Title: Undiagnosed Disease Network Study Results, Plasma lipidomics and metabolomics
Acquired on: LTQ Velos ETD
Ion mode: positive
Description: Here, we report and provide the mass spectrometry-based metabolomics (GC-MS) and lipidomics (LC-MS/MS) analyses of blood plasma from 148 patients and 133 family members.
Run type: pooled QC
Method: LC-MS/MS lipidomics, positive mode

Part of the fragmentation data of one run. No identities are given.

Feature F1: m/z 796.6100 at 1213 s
(184.026 : 1000);(185.044 : 156);(186.044 : 34);(753.560 : 31);(796.622 : 42)

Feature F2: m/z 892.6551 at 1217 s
(760.706 : 184);(761.704 : 1000);(833.751 : 60);(834.732 : 667);(874.912 : 32)

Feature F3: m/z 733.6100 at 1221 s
(184.074 : 1000);(185.077 : 263);(186.078 : 103)

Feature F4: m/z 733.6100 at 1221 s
(184.060 : 1000);(185.067 : 288);(186.071 : 109);(715.679 : 181);(733.602 : 34)

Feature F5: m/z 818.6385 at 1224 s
(184.104 : 135);(504.372 : 23);(689.883 : 32);(758.658 : 32);(759.701 : 241);(760.616 : 1000);(801.513 : 20)

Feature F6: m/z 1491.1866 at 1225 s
(731.642 : 515);(745.685 : 35);(760.648 : 682);(774.649 : 85);(914.762 : 21);(943.686 : 1000)

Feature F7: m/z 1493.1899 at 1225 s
(731.715 : 319);(732.733 : 561);(733.799 : 245);(745.745 : 26);(746.732 : 29);(747.770 : 23);(760.681 : 366);(761.697 : 713);(762.687 : 370);(774.742 : 43);(775.835 : 90);(776.823 : 39);(943.785 : 533);(944.808 : 1000);(945.785 : 715);(1434.126 : 26)

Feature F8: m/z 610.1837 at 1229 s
(147.066 : 31);(149.045 : 146);(167.056 : 22);(221.085 : 302);(225.044 : 22);(239.095 : 104);(267.000 : 93);(281.052 : 179);(285.010 : 227);(299.063 : 146);(326.967 : 24);(344.978 : 40);(355.071 : 1000);(400.986 : 149);(415.038 : 108);(418.997 : 52);(489.057 : 25)

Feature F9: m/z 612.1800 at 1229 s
(149.045 : 286);(221.085 : 422);(222.085 : 133);(223.082 : 158);(239.096 : 156);(267.000 : 132);(281.052 : 199);(282.052 : 98);(283.049 : 128);(285.010 : 309);(286.011 : 138);(287.007 : 203);(299.062 : 167);(300.063 : 83);(301.060 : 122);(355.071 : 740);(356.072 : 509);(357.069 : 1000);(401.986 : 84);(402.984 : 194);(417.036 : 137);(420.995 : 81)

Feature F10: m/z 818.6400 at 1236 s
(184.020 : 483);(504.381 : 192);(505.307 : 49);(506.448 : 116);(507.565 : 57);(526.395 : 53);(527.445 : 26);(528.331 : 26);(552.495 : 41);(633.807 : 38);(665.785 : 43);(675.800 : 202);(676.792 : 424);(677.461 : 132);(678.083 : 45);(690.211 : 35);(759.565 : 475);(760.625 : 1000);(786.648 : 42);(788.824 : 74);(789.592 : 25);(801.652 : 53)

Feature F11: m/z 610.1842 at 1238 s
(147.066 : 33);(149.045 : 150);(221.085 : 293);(225.044 : 22);(239.095 : 102);(267.000 : 86);(281.052 : 178);(285.010 : 213);(299.063 : 152);(326.967 : 23);(344.978 : 33);(355.071 : 1000);(400.986 : 143);(415.038 : 104);(418.997 : 55);(489.056 : 21)

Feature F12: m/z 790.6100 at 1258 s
(125.000 : 41);(184.074 : 1000);(185.077 : 393);(186.078 : 388);(187.082 : 78)
